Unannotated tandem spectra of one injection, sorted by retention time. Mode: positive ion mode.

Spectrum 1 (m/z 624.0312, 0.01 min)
289.9407  1.11
331.9527  1.40
393.9690  3.05
413.9757  2.32
415.9719  1.66
455.9857  1.98
475.9923  2.84
477.9870  5.15
540.0037  10.54
541.0077  1.47
558.0147  3.82
622.0290  100.00
624.0317  2.61

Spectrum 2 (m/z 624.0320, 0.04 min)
331.9532  1.25
351.9594  1.47
393.9693  2.32
413.9755  2.14
415.9724  1.43
455.9860  2.82
475.9929  2.79
477.9861  5.06
540.0047  13.10
541.0073  1.96
558.0135  4.91
622.0276  100.00
624.0325  2.11

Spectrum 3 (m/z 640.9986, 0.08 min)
227.9483  26.90
271.9235  24.22
310.9252  24.66
331.9680  30.05
366.9359  33.64
387.2314  27.81
390.9648  28.25
401.8056  24.22
418.8741  39.92
422.4171  27.34
425.9175  25.56
441.9109  26.00
455.9665  28.25
455.9855  29.59
513.8907  26.46
515.7693  23.77
562.0144  34.08
580.3259  25.12
602.0186  100.00
603.0300  44.85
604.4376  26.00
620.0180  26.00

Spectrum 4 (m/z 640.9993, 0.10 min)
133.9301  14.01
239.8763  13.06
264.9053  12.12
276.9051  12.12
280.9969  14.26
328.9469  12.35
328.9938  15.20
371.8548  13.54
387.8388  13.31
391.8982  11.64
411.1466  11.64
412.4188  14.26
414.3773  15.67
498.9237  13.78
502.5221  12.12
519.1966  14.26
526.0896  13.31
542.0009  16.39
597.9185  12.12
602.0187  100.00
603.0281  20.90
634.8488  12.59

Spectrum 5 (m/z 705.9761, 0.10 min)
314.9636  10.39
342.3975  9.68
345.8975  11.44
402.9275  10.39
409.3850  10.57
420.4602  11.09
458.0587  8.98
528.9831  11.62
541.2382  8.98
581.9861  15.32
583.1102  9.51
600.5737  11.62
602.0118  25.88
608.9772  10.74
622.0229  17.25
628.3812  11.62
644.0078  100.00
644.1191  11.44
645.0063  20.25
646.0193  9.33
685.9550  13.38
705.9755  40.14

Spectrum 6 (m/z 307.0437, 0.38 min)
116.0157  59.67
130.0504  76.12
131.0471  30.64
136.0741  33.30
142.0325  60.06
144.0101  45.21
153.0631  37.94
159.0225  20.42
160.0050  25.46
162.0209  100.00
170.0266  24.13
174.0366  26.66
177.0318  56.79
179.0487  50.78
185.0361  75.49
188.0370  23.47
211.0653  23.07
231.0433  57.96
233.0617  28.52
235.0197  30.10
243.0407  22.28
257.0719  23.88

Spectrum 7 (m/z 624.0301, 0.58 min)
269.9358  1.25
289.9425  1.42
331.9538  2.14
351.9598  1.03
393.9705  2.85
413.9784  2.25
415.9726  1.25
455.9868  2.27
475.9917  2.75
477.9889  4.94
540.0044  11.05
541.0081  1.36
558.0159  4.82
622.0282  100.00
624.0302  3.12

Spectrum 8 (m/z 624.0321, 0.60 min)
289.9409  1.35
331.9524  1.74
351.9596  1.30
393.9702  3.93
395.9661  1.09
413.9756  2.36
415.9706  2.81
455.9860  3.62
457.9791  1.48
475.9906  3.74
477.9881  5.24
478.9887  1.03
540.0045  11.93
541.0059  1.98
558.0156  4.05
622.0282  100.00
624.0320  3.26

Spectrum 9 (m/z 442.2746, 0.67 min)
110.0934  15.20
115.0876  14.76
117.1032  14.98
126.0238  14.98
127.0379  20.48
140.0811  25.12
143.1187  22.02
147.0447  15.42
152.0562  33.69
172.0641  15.86
224.0502  16.30
236.0564  15.20
244.1321  21.36
246.0685  24.01
255.1439  49.34
258.0896  15.20
284.0379  14.98
337.3857  18.07
345.0507  16.52
397.1878  21.58
408.1461  17.18
442.2723  100.00

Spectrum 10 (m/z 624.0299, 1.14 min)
331.9523  1.55
351.9595  1.03
393.9689  2.92
413.9741  1.65
415.9705  1.89
455.9866  2.22
475.9919  2.37
477.9875  3.85
540.0045  10.85
541.0058  1.26
558.0133  4.44
622.0283  100.00
624.0303  2.00

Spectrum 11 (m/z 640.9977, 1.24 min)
127.0961  76.63
163.1065  67.06
188.0048  65.99
193.0594  64.92
197.0732  72.35
217.0512  72.35
231.0870  67.06
239.1062  67.06
327.9765  67.06
394.1904  76.63
407.1329  65.99
445.4742  67.06
447.6948  72.35
471.0383  65.99
476.1403  70.21
506.5810  75.56
569.2657  65.99
575.7658  69.14
602.0184  93.64
603.0258  90.43
626.3624  67.06
637.9819  100.00

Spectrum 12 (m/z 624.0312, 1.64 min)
289.9423  1.03
331.9517  1.33
351.9588  1.36
393.9689  2.73
413.9752  1.75
415.9725  1.48
455.9861  2.34
457.9822  1.01
475.9918  2.83
477.9866  5.38
540.0046  12.46
541.0069  1.26
558.0159  4.17
622.0281  100.00
624.0289  2.42

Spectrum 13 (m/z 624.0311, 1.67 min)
331.9514  1.23
351.9583  1.14
353.9552  1.00
393.9675  2.63
413.9749  1.95
415.9715  1.65
455.9853  2.44
475.9917  2.76
477.9879  4.30
540.0039  10.80
541.0078  1.44
558.0162  3.33
622.0280  100.00
624.0328  2.54

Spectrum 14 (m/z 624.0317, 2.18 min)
331.9530  1.44
393.9689  2.73
413.9757  1.69
415.9697  1.51
455.9871  2.42
475.9923  2.76
477.9866  5.10
540.0040  11.93
541.0049  1.85
558.0146  3.48
622.0285  100.00
624.0334  2.31

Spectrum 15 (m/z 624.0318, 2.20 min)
331.9525  1.66
351.9581  1.30
393.9689  3.16
413.9752  2.10
415.9719  1.78
455.9850  2.33
475.9917  2.36
477.9876  4.01
540.0049  11.30
541.0037  1.70
558.0140  3.99
622.0283  100.00
624.0316  2.02

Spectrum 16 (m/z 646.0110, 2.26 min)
152.0583  13.37
157.1036  12.63
190.0983  11.90
197.1320  11.54
204.0318  11.72
226.0803  11.90
236.1091  11.17
236.9907  11.90
260.0157  12.63
287.1386  11.90
314.2329  12.45
342.1876  12.08
380.1405  11.17
381.9976  11.54
395.9826  13.00
499.2884  11.35
509.7577  12.27
526.2860  12.27
570.2447  11.72
627.2148  14.83
638.7813  11.90
644.0068  100.00

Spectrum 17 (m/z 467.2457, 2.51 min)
91.0539  15.45
97.0794  15.23
147.0688  16.77
148.0794  15.23
172.0993  14.79
180.0490  14.79
181.0626  15.45
187.1001  21.63
204.0887  15.89
229.1550  20.31
285.0012  17.66
289.0168  16.55
296.0219  15.45
308.0161  14.58
362.2067  31.79
372.0471  15.67
375.8573  16.33
423.2602  16.55
425.2331  15.23
426.2300  17.66
448.2346  15.89
467.2466  100.00

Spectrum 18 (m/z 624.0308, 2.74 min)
289.9419  1.23
351.9594  1.27
393.9687  2.30
413.9754  1.87
415.9696  1.79
455.9861  2.09
475.9917  2.49
477.9871  4.15
540.0041  12.99
541.0056  1.12
558.0147  3.81
622.0278  100.00
624.0305  2.33

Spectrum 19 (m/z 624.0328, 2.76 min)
331.9515  1.45
351.9565  1.14
393.9700  3.29
413.9754  2.87
415.9706  1.75
455.9871  2.67
475.9933  2.82
477.9881  5.22
540.0042  12.35
541.0057  1.60
558.0159  3.62
622.0278  100.00
624.0317  2.64

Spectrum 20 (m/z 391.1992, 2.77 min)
129.1015  29.10
131.1157  55.57
133.0346  28.54
136.0745  18.91
150.0563  35.91
152.1087  17.40
155.0786  17.40
156.0762  20.41
167.0836  30.62
208.0959  17.58
213.0831  30.44
214.0865  17.40
242.1484  61.04
243.0782  19.85
258.1399  17.77
260.1046  100.00
261.0841  60.69
262.0959  19.47
266.1247  17.20
278.1081  17.02
311.1729  19.09
332.1022  19.29

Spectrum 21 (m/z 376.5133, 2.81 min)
120.0047  13.18
129.1070  14.73
153.1129  14.15
172.0171  13.37
172.0852  65.87
176.0815  18.02
200.0800  17.64
202.0582  13.76
214.9717  13.18
216.0746  20.54
230.0900  13.76
243.0863  100.00
244.0918  33.91
250.0052  14.73
278.1552  14.92
299.1354  13.95
299.6972  14.15
300.0797  13.76
316.1092  19.38
319.1325  18.21
335.1621  16.86
343.1346  13.37

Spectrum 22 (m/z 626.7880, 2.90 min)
101.0676  8.15
171.0751  7.06
181.0586  6.92
198.0850  7.95
200.1018  7.06
215.1132  6.85
216.0968  27.69
222.0849  6.72
225.1000  8.02
242.1135  6.92
272.1680  6.72
312.1666  9.32
344.1573  6.99
415.1839  8.29
446.2143  8.36
493.2428  8.15
541.0019  10.14
542.0087  9.94
622.0293  8.09
623.0285  26.32
624.0322  100.00
625.0347  21.04

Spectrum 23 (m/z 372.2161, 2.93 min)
102.0566  20.10
110.0711  17.09
128.1071  18.09
129.1011  100.00
173.1259  82.08
174.1306  17.09
175.1192  15.41
185.0972  16.75
186.1259  33.50
196.0745  15.58
204.9769  14.23
227.1172  18.09
229.1530  60.45
231.1358  14.40
246.9872  12.73
258.1036  16.08
280.1381  16.42
288.9759  13.40
289.1094  18.26
308.0791  13.40
313.0207  16.42
355.9579  13.06

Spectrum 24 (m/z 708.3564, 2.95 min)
102.0534  59.13
129.1015  100.00
183.1475  54.64
203.0996  38.84
212.0993  35.33
215.1389  38.84
216.1351  30.32
231.0959  36.60
240.1338  35.08
313.1880  49.37
315.1625  30.08
324.1461  33.59
442.2297  32.84
571.3084  51.12
572.3182  27.81
584.2853  31.57
585.3077  36.60
585.8157  36.84
657.3746  29.32
683.3240  43.12
705.9760  28.32
708.3663  30.32

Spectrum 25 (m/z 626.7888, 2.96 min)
126.0515  6.05
139.0852  5.97
162.0232  5.39
195.0726  6.85
199.0622  5.83
216.0970  6.56
310.1141  5.46
326.1483  8.01
329.1877  5.97
331.9719  6.19
382.6907  5.46
388.8159  5.39
393.9670  5.61
394.9815  5.97
397.2038  5.32
541.0096  10.49
542.0139  8.96
600.7744  6.41
623.0312  20.32
624.0341  100.00
625.0285  21.41
625.2134  7.14

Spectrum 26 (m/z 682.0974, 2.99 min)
116.0717  7.26
159.0829  6.43
175.1209  10.24
185.1328  7.45
199.1127  9.87
202.0922  7.54
286.0742  6.43
308.1071  6.43
318.1577  6.43
471.1557  7.17
473.9202  6.61
540.0084  7.82
553.0679  8.38
561.1994  7.73
570.7302  7.35
618.3006  6.52
621.8589  6.98
622.0269  100.00
622.1269  7.35
623.0358  21.88
624.0322  6.70
630.7943  7.17

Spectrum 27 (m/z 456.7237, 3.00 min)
110.0712  22.45
129.1000  100.00
136.0760  61.67
138.0909  28.12
181.0949  26.07
182.1280  42.63
183.1089  53.52
190.0937  31.05
200.1385  38.55
201.1173  22.00
210.1251  41.26
226.1549  68.26
251.1006  20.86
272.1176  22.90
276.1617  22.45
293.1476  22.00
310.1768  37.43
358.1993  22.90
363.1910  22.45
373.1832  23.13
407.2264  26.29
454.2058  24.49

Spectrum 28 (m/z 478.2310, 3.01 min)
101.0707  10.93
133.0311  6.55
150.0576  20.87
151.0580  7.54
152.0476  4.00
166.0976  4.00
167.0804  31.91
173.1271  100.00
174.1302  9.57
201.1231  20.57
213.0849  22.91
214.0940  4.96
215.0806  9.64
242.1500  7.06
243.0786  6.14
260.1040  69.73
261.0894  35.38
262.0981  10.56
263.0886  4.14
278.1131  17.27
279.1161  4.45
329.1808  9.67

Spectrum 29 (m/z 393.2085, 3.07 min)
110.0688  27.00
136.0568  11.25
149.0251  12.57
175.1162  10.58
180.0769  9.26
183.0794  12.68
183.1451  8.82
196.0689  9.92
223.0771  8.71
226.1313  8.05
240.9473  8.82
246.1207  9.59
247.9232  8.05
253.1028  8.16
261.1228  8.27
271.9260  8.71
297.9770  8.49
298.9844  8.16
318.9926  8.16
327.1890  12.68
329.1735  11.02
393.2071  100.00

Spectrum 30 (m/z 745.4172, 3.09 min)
129.1036  11.15
155.0862  13.45
163.0720  7.30
211.1513  6.82
243.0929  6.63
253.1632  7.01
256.1282  6.73
284.1117  10.47
395.6781  6.92
405.1121  6.92
424.2152  7.20
470.2920  8.36
481.2672  13.35
486.2641  11.91
545.8006  6.82
554.9134  7.30
555.3494  7.20
560.5535  6.73
617.3548  7.01
617.3693  9.99
650.2256  7.01
745.4124  100.00

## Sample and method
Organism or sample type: Mus musculus
Acquired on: maXis
Preparation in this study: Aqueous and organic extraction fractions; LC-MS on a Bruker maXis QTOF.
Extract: aqueous
Title: Mouse dataset
Keywords: Mouse
Accession: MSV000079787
